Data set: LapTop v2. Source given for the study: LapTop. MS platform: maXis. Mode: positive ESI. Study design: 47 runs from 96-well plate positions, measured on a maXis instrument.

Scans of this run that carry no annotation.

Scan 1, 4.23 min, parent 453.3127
strong (>30%): 207.174 335.259 433.350 434.348 451.364
medium (5-30%): 58.901 99.999 105.057 105.097 107.110 123.068 128.053 133.136 155.148 157.132 161.099 165.126 173.159 177.128 191.081 193.170 204.085 209.124 215.084 219.187 227.985 230.183 233.101 239.151 257.199 289.265 392.328 426.178 435.386 435.424 450.357

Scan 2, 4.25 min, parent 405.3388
strong (>30%): 125.116 171.130 217.178 227.163 245.179
medium (5-30%): 91.066 97.118 101.109 105.088 107.104 111.094 126.052 131.105 151.096 153.116 163.119 167.136 167.201 172.129 173.098 189.144 195.148 199.163 207.145 210.902 217.107 228.167 229.176 277.217 296.247 356.249 369.272 369.297 370.299 387.303 388.312

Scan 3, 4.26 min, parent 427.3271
strong (>30%): 97.083 106.966 117.085 119.108 123.102 125.122 128.087 133.130 153.064 159.141 165.079 166.110 168.123 169.083 175.070 175.183 181.109 194.108 219.130 221.164 232.151 234.170 245.194 246.769 248.211 261.157 267.170 271.156 271.212 274.151 277.182 310.164 351.866 383.313 393.842 425.321

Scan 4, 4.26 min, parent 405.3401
strong (>30%): 171.131 217.184 227.168 245.182 387.311 403.286
medium (5-30%): 66.094 85.997 95.105 97.120 101.117 105.064 107.100 119.106 121.091 125.118 131.107 147.147 153.117 154.129 163.150 166.094 166.128 167.170 185.078 191.133 209.143 228.171 246.189 249.199 258.184 267.173 291.212 295.248 333.266 363.183

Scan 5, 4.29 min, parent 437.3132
strong (>30%): 435.361 437.310
medium (5-30%): 70.962 107.106 116.100 124.115 149.091 149.119 153.122 155.104 158.106 167.105 168.093 168.119 180.114 198.146 203.957 213.196 221.205 222.185 232.223 234.959 251.190 261.217 289.196 291.212 299.200 338.275 340.165 376.348 377.253 377.309 391.328 417.309 417.344 434.351

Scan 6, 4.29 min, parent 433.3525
strong (>30%): 147.080 181.089 377.308 417.354 431.291 431.335 433.349
medium (5-30%): 124.075 127.099 129.100 132.121 135.056 136.021 137.092 150.052 153.089 154.108 173.111 175.161 180.079 205.086 208.117 235.146 239.104 241.206 245.166 260.231 274.129 277.196 286.215 293.196 307.244 317.224 335.258 347.293 428.463

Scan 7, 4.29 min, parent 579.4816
strong (>30%): 577.463 579.478
medium (5-30%): 115.080 125.125 138.100 139.108 152.132 159.115 162.895 167.142 174.146 183.116 193.159 234.139 249.201 251.218 261.168 279.218 337.276 338.286 349.276 381.313 421.341 437.347 463.070 463.365 464.372 465.389 477.387 479.357 519.408 559.445 560.421 561.461 564.471 577.366

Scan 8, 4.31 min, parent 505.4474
strong (>30%): 505.450
medium (5-30%): 107.112 133.128 143.814 147.115 167.116 171.143 173.103 185.951 227.111 231.198 241.261 251.196 261.173 265.211 311.353 351.261 365.303 391.304 487.378 503.405
weak (<5%): 101.971 117.093 147.139 147.165 167.145 179.159 187.165 192.199 209.113 276.200 279.228 389.364 401.185 436.429 489.372

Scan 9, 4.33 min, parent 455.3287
strong (>30%): 211.135 245.191 267.176 268.185
medium (5-30%): 66.988 83.093 92.077 97.123 98.125 108.110 111.100 117.096 119.075 121.100 123.066 125.119 143.093 145.127 153.059 165.054 165.089 171.135 181.094 199.069 206.822 207.146 210.880 212.144 212.163 217.097 228.180 246.193 326.367 337.263 386.364 425.292

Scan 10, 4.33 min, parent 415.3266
strong (>30%): 105.090 125.119 161.099 167.103 171.135 227.180 259.181 333.233
medium (5-30%): 48.923 78.924 95.937 123.073 135.075 149.126 149.931 153.121 165.084 165.155 172.144 173.106 183.120 194.170 198.802 207.183 209.091 209.170 213.136 233.119 239.178 331.702 339.249 354.306 371.301 378.938 383.286 415.321

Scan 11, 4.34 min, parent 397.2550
strong (>30%): 175.075
medium (5-30%): 105.092 117.096 119.070 119.112 126.056 131.129 135.105 147.073 147.111 148.077 151.078 159.150 160.087 160.114 161.135 163.075 165.123 167.137 171.136 175.149 176.079 177.086 179.140 188.184 189.094 198.122 207.120 209.156 210.205 217.095 217.123 238.181 245.171 246.164 327.159

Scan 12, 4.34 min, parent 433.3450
strong (>30%): 125.122 171.138 227.175 245.189 433.345
medium (5-30%): 97.122 98.128 105.090 107.109 109.123 121.126 135.110 143.138 153.120 172.143 189.153 208.120 228.181 246.196 247.187 397.308 415.280 415.322 431.295 431.337
weak (<5%): 64.003 98.091 112.107 117.090 123.115 147.091 154.112 172.119 193.945 223.930 260.213

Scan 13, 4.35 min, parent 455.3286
strong (>30%): 109.114 171.129 211.127 245.180 267.165
medium (5-30%): 91.076 116.086 119.061 119.103 120.105 123.096 131.014 137.043 166.074 166.102 177.084 178.090 204.085 207.116 209.166 214.144 221.138 231.105 241.128 241.153 245.111 246.191 261.090 268.168 269.139 283.117 313.147 337.211 404.168 415.251 417.322

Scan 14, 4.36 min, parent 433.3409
strong (>30%): 97.116 125.118 171.131 227.166 245.179
medium (5-30%): 95.103 105.085 107.102 121.085 126.126 131.103 155.113 157.014 158.042 158.112 164.081 172.129 214.138 228.170 228.252 231.197 235.134 246.182 291.214 305.227 307.256 333.962 334.275 347.291 375.278 397.295 399.222 415.290 417.329 431.303 431.331

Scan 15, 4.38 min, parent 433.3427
strong (>30%): 125.121 171.136 227.173 245.187
medium (5-30%): 97.120 107.109 126.124 153.120 172.138 189.152 228.177 246.188 397.301 415.316 416.313 431.348 433.347
weak (<5%): 101.114 108.109 109.122 117.094 123.107 131.110 135.104 173.138 197.161 225.161 253.193 279.262

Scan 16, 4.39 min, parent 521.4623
strong (>30%): 519.402
medium (5-30%): 115.078 115.944 119.108 121.125 131.105 133.132 145.130 147.085 156.136 162.129 177.126 183.158 185.116 187.068 195.158 197.166 201.180 219.121 225.140 235.061 239.174 247.187 254.217 261.156 263.180 287.219 290.284 306.180 363.282 419.327 447.384 501.388 503.419 505.456 518.425

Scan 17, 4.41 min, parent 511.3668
strong (>30%): 267.177 511.364
medium (5-30%): 111.065 116.058 129.099 135.109 139.075 145.133 148.190 153.130 158.146 162.137 163.157 172.154 173.168 177.094 186.110 211.137 221.200 223.150 223.195 245.076 259.145 274.146 285.222 323.217 324.233 391.219 495.360 509.384 509.423
weak (<5%): 121.130 194.111 219.134 265.173 273.731

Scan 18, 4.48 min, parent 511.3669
strong (>30%): 104.124 105.088 107.108 109.124 117.095 120.109 121.105 135.145 147.152 149.064 149.139 155.094 167.093 171.149 183.150 185.139 189.159 194.153 201.128 211.198 261.182 267.171 291.715 307.207 307.269 455.293 465.366 466.340 494.366 496.868 497.830 508.375 508.430 509.364 509.427 509.500

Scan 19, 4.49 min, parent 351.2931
strong (>30%): 94.997 95.067 107.105 108.104 109.086 115.080 119.106 119.123 120.076 123.100 128.082 129.094 130.071 132.111 133.153 148.002 150.048 157.093 157.125 158.099 159.146 163.139 165.109 166.931 169.137 173.090 177.046 183.036 203.151 207.113 225.147 228.011 239.113 248.207 256.044 257.150

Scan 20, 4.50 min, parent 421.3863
strong (>30%): 91.041 93.088 139.085 153.197 216.132 243.136 245.197 273.138 333.196 361.303 403.351 419.312 419.351
medium (5-30%): 105.087 107.104 109.114 149.104 155.086 157.128 159.104 165.120 187.107 189.161 199.037 217.085 223.238 247.089 249.193 253.084 308.139 309.211 320.225 337.157 387.325 403.301 404.353

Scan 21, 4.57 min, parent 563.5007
strong (>30%): 163.143 293.226 447.357 448.352 450.374 503.395 543.440 561.437
medium (5-30%): 161.088 166.097 171.149 177.093 191.107 195.109 199.199 227.192 233.157 234.133 250.201 251.173 277.222 293.184 321.262 335.256 337.205 337.245 364.298 365.288 389.283 424.353 447.405 463.344 505.401 525.428 547.462 560.419

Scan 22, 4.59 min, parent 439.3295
strong (>30%): 91.073 436.354 436.412 437.354
medium (5-30%): 91.963 107.104 108.080 113.088 114.882 119.109 125.122 128.087 137.082 145.125 149.097 151.063 159.111 161.168 163.145 164.068 167.062 175.175 179.100 183.160 189.139 193.126 194.152 216.115 217.191 245.181 249.189 251.171 254.171 308.191 309.239 344.183

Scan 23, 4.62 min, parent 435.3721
strong (>30%): 157.117 267.166 319.232 335.238 361.269 389.300 417.340 433.344
medium (5-30%): 89.079 105.085 120.134 121.066 133.131 143.108 145.098 162.122 168.119 181.082 191.140 195.073 216.153 245.194 263.180 266.922 267.280 279.208 316.344 325.230 331.261 333.236 333.273 336.311 349.259 359.256 377.303 398.826

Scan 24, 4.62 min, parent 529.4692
strong (>30%): 95.101 107.070 109.120 144.112 145.127 153.150 161.122 163.142 171.155 177.162 184.108 185.169 188.136 193.125 197.172 203.134 206.158 216.785 245.173 247.184 249.194 283.206 293.192 300.217 320.175 327.238 333.229 419.284 482.474 511.419
medium (5-30%): 110.056 119.125 265.207 305.134 398.334 493.350

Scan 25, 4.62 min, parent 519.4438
strong (>30%): 159.143 248.132 333.225 335.244 459.361 503.430 517.406
medium (5-30%): 105.092 121.088 123.064 137.121 137.154 143.120 148.080 149.123 163.119 183.145 249.208 251.167 261.163 266.190 279.207 281.199 297.279 317.232 319.229 335.285 347.244 363.276 381.295 392.777 445.340 460.988 485.410 501.414 504.447

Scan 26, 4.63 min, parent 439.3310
strong (>30%): 119.111 128.087 131.114 135.110 151.079 153.063 161.127 161.888 163.070 176.149 191.156 194.132 203.108 209.098 211.118 211.139 215.811 219.127 223.124 225.158 235.199 244.161 251.174 251.240 255.214 259.045 265.771 267.174 275.252 277.182 303.245 344.698 347.187 365.324 436.367 437.348

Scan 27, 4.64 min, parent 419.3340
strong (>30%): 419.330
medium (5-30%): 109.095 171.136 227.179 227.207 233.168 245.190 361.308 401.303 401.357 417.318 417.352
weak (<5%): 55.966 109.128 125.067 125.124 132.118 137.088 151.103 160.165 163.039 165.098 179.192 189.910 201.067 206.201 211.141 211.899 215.129 221.069 233.198 287.211 307.209 322.258 351.290 358.245

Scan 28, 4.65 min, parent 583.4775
strong (>30%): 49.015 57.040 97.108 105.090 119.115 123.109 125.088 158.140 163.145 196.154 203.148 205.170 209.157 245.191 261.071 263.193 265.168 267.218 267.258 271.173 273.214 289.246 313.726 319.270 333.302 335.261 353.182 365.318 409.356 475.407 511.401 523.345 580.489 581.371 581.418 581.467

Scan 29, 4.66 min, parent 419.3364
strong (>30%): 86.042 109.120 163.093 163.153 190.101 209.135 227.163 234.801 235.182 305.230 376.314 399.312 400.314 417.260 417.304 417.335
medium (5-30%): 85.994 117.092 125.121 129.091 164.138 165.048 178.130 198.125 205.084 210.167 211.103 227.128 258.220 323.119 329.257 337.230 361.300 374.358 378.722 401.334

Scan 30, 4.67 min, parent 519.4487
strong (>30%): 333.232 335.296 363.300 403.302 419.331 420.319 501.410 503.418 504.431 517.407
medium (5-30%): 105.088 117.097 125.119 131.110 146.100 173.163 177.163 188.061 196.070 249.162 251.161 267.210 275.699 276.220 303.255 335.238 361.267 376.319 394.325 423.298 425.034 442.093 473.380 482.742 502.416 516.391

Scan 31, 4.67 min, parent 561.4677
strong (>30%): 107.105 109.120 125.087 165.162 213.153 217.121 219.136 227.172 235.162 249.189 259.186 267.174 275.217 281.197 293.228 319.248 335.247 337.233 337.257 369.253 387.276 407.301 421.319 447.355 489.383 505.393 545.445 547.444 559.426
medium (5-30%): 177.118 223.174 288.152 321.281 347.242 361.256 409.337

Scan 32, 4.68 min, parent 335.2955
strong (>30%): 84.103 96.060 105.084 111.997 115.071 119.034 119.104 120.102 126.129 128.086 153.110 161.017 161.151 163.086 164.080 165.049 168.096 178.208 185.142 186.123 191.074 191.104 203.113 204.160 224.111 231.171 245.294 246.105 247.142 265.114 265.943 284.152 291.245 317.251 319.262 333.248

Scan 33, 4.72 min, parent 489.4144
strong (>30%): 95.105 142.127 143.118 145.133 147.150 153.984 155.156 167.107 181.092 183.150 205.184 205.203 209.115 212.157 227.115 243.150 245.141 246.185 249.165 249.202 264.182 265.198 277.242 279.220 290.249 341.256 367.269 401.313 419.377 471.688 473.971 474.374 487.373 487.420 487.476 489.410

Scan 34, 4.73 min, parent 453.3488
strong (>30%): 109.135 125.131 145.150 164.172 191.164 227.199 233.218 241.220 245.153 433.374 433.416 451.401 451.445
medium (5-30%): 88.958 95.075 121.111 131.128 150.127 151.047 153.174 155.132 161.144 163.040 165.142 173.152 179.164 207.199 228.211 229.122 229.143 260.718 261.191 268.188 271.215 305.258 384.338

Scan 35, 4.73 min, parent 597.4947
strong (>30%): 133.099 167.118 171.150 195.118 211.154 353.333 354.332 354.353 379.318 409.380 537.458 570.999 595.526
medium (5-30%): 163.165 167.154 172.083 190.187 199.137 218.255 253.160 275.205 287.265 295.224 335.214 374.995 375.781 381.331 403.299 410.373 423.309 423.900 439.335 468.461 469.379 516.101 594.585

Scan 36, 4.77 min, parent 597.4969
strong (>30%): 107.106 131.106 141.079 167.100 177.119 183.116 184.134 191.100 191.135 193.127 199.185 259.171 275.181 277.228 279.200 303.200 335.273 348.232 350.276 353.285 354.279 360.178 376.246 378.274 379.278 409.325 411.305 413.228 423.318 439.301 482.336 514.496 579.454 583.428 594.449 595.445

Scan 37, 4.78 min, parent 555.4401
strong (>30%): 97.076 105.086 107.103 119.100 135.108 145.125 147.142 167.081 171.131 178.796 183.132 193.149 197.149 205.094 227.167 228.168 229.186 245.183 251.170 261.146 277.228 277.261 291.209 293.220 295.277 309.212 335.275 351.314 352.293 417.288 439.346 492.305 521.433 539.448 552.477 553.415

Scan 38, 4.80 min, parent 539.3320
strong (>30%): 83.025 105.095 121.130 123.063 123.092 124.042 125.124 133.094 143.131 144.081 155.095 161.127 169.076 173.109 178.096 179.122 191.112 199.134 205.173 215.167 217.150 227.173 277.271 285.267 305.191 305.219 341.187 367.200 391.282 394.222 536.427 537.344 537.428
medium (5-30%): 190.126 198.147 287.194

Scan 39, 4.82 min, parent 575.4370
strong (>30%): 157.123 227.182 228.186 245.197 335.304 351.268 387.298 419.336 573.461
medium (5-30%): 107.114 107.888 111.108 121.132 125.127 163.149 171.143 189.135 201.180 249.206 259.195 261.178 265.196 277.211 335.261 337.217 363.303 365.285 369.284 377.325 379.308 401.309 435.335 505.408 515.416 531.462 559.429

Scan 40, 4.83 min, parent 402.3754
strong (>30%): 174.118 230.195 286.272 342.345
medium (5-30%): 76.959 102.079 107.078 116.098 123.042 132.097 135.143 141.107 149.131 156.106 160.109 161.956 171.156 175.118 185.185 193.169 201.217 206.181 207.136 209.147 216.782 227.181 229.769 230.161 231.201 237.159 261.880 264.215 277.250 288.200 305.251 387.345
